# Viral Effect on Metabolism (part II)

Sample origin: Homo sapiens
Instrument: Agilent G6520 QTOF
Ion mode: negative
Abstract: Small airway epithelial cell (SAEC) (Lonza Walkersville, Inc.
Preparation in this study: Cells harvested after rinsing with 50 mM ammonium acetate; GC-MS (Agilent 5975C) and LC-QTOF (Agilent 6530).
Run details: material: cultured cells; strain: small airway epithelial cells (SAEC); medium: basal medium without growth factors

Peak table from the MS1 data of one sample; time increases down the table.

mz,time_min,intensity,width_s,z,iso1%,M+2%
176.930,24.09,2.2e3,43,-,-,-
176.978,24.09,1.0e3,18,-,-,-
337.236,24.09,9.5e2,39,-,-,-
434.970,24.11,1.6e3,201,1,32,-
263.039,24.11,1.1e3,15,-,-,-
253.216,24.11,9.2e2,34,-,-,-
167.023,24.12,9.1e2,15,-,-,-
578.814,24.17,1.4e3,127,-,-,-
418.251,24.21,9.7e2,49,-,-,-
312.897,24.21,9.4e2,9,-,-,-
259.921,24.26,2.1e3,266,-,-,-
517.850,24.27,1.1e3,42,-,-,-
448.986,24.29,1.2e3,72,-,-,-
318.887,24.31,1.5e3,195,-,-,-
364.890,24.31,1.1e3,32,-,-,-
254.957,24.31,9.6e2,11,-,-,-
176.972,24.31,9.1e2,9,-,-,-
196.903,24.34,1.3e3,13,-,-,-
599.377,24.34,9.9e2,138,-,-,-
192.903,24.36,2.4e3,312,-,-,-
518.847,24.36,2.0e3,233,-,-,-
253.069,24.37,1.6e3,43,-,-,-
415.873,24.39,9.8e2,57,-,-,-
398.862,24.41,2.3e3,227,-,-,-
271.081,24.42,1.1e3,20,-,-,-
276.221,24.42,1.1e3,21,-,-,-
270.881,24.44,1.9e3,50,-,-,-
263.039,24.44,1.3e3,8,-,-,-
440.871,24.46,2.6e3,267,-,-,-
358.877,24.46,1.7e3,17,-,-,-
198.955,24.46,1.6e3,54,-,-,-
134.971,24.47,2.0e3,237,-,-,-
380.898,24.47,1.1e3,16,-,-,-
241.219,24.47,9.0e2,16,-,-,-
192.070,24.49,1.2e3,30,-,-,-
345.016,24.49,1.1e3,9,-,-,-
215.034,24.49,9.4e2,12,-,-,-
271.027,24.51,1.7e3,14,-,-,-
196.907,24.51,1.5e3,17,-,-,-
449.286,24.51,1.2e3,8,-,-,-
216.919,24.51,1.1e3,23,-,-,-
196.993,24.52,1.2e3,91,-,-,-
198.953,24.54,1.5e3,7,-,-,-
457.831,24.54,9.4e2,65,-,-,-
609.347,24.56,1.2e3,30,-,-,-
254.904,24.57,1.6e3,22,-,-,-
116.997,24.59,1.1e3,57,-,-,-
249.026,24.64,1.8e3,13,-,-,-
254.905,24.66,1.5e3,14,-,-,-
132.996,24.66,1.2e3,29,-,-,-
414.872,24.67,2.6e3,154,-,-,-
205.053,24.67,9.2e2,21,-,-,-
186.975,24.69,2.8e3,150,-,-,-
249.023,24.69,2.5e3,123,-,-,-
196.903,24.69,1.3e3,13,-,-,-
397.864,24.71,2.6e3,233,-,-,-
475.841,24.71,2.0e3,207,-,-,-
423.274,24.71,1.2e3,43,-,-,-
461.289,24.71,1.1e3,53,-,-,-
176.976,24.71,1.1e3,14,-,-,-
254.956,24.71,9.0e2,11,-,-,-
209.069,24.76,2.2e3,157,-,-,-
535.807,24.77,1.1e3,68,-,-,-
271.078,24.79,1.1e3,11,-,-,-
204.913,24.79,1.1e3,50,-,-,-
389.018,24.79,9.2e2,13,-,-,-
281.247,24.81,1.5e3,6,-,-,-
241.217,24.81,1.4e3,24,-,-,-
263.039,24.81,1.3e3,10,-,-,-
345.013,24.81,1.3e3,133,-,-,-
286.046,24.81,1.2e3,7,-,-,-
255.022,24.81,1.1e3,39,-,-,-
188.939,24.82,9.5e2,39,-,-,-
272.883,24.84,9.3e2,15,-,-,-
195.033,24.87,1.3e3,90,-,-,-
364.891,24.87,9.3e2,10,-,-,-
450.313,24.87,9.1e2,18,-,-,-
435.285,24.89,1.3e3,36,-,-,-
216.917,24.92,9.4e2,6,-,-,-
196.908,24.96,1.3e3,19,-,-,-
390.961,24.97,9.2e2,42,-,-,-
312.987,24.99,1.9e3,90,-,-,-
286.048,24.99,1.2e3,49,-,-,-
192.069,24.99,1.1e3,42,-,-,-
441.871,25.01,1.0e3,116,-,-,-
297.028,25.01,1.0e3,34,-,-,-
500.842,25.02,9.4e2,11,-,-,-
318.148,25.04,9.1e2,14,-,-,-
908.054,25.06,1.0e3,52,1,40,-
461.288,25.06,9.9e2,57,-,-,-
1030.012,25.07,2.7e3,54,-,-,-
281.248,25.07,2.5e3,7,-,-,-
227.201,25.07,2.5e3,7,-,-,-
691.976,25.07,2.1e3,5,-,-,-
311.169,25.07,1.6e3,9,-,-,-
325.183,25.07,1.5e3,8,-,-,-
605.994,25.07,1.5e3,13,-,-,-
706.994,25.07,1.4e3,9,-,-,-
261.060,25.07,1.1e3,19,-,-,-
269.247,25.07,1.1e3,9,-,-,-
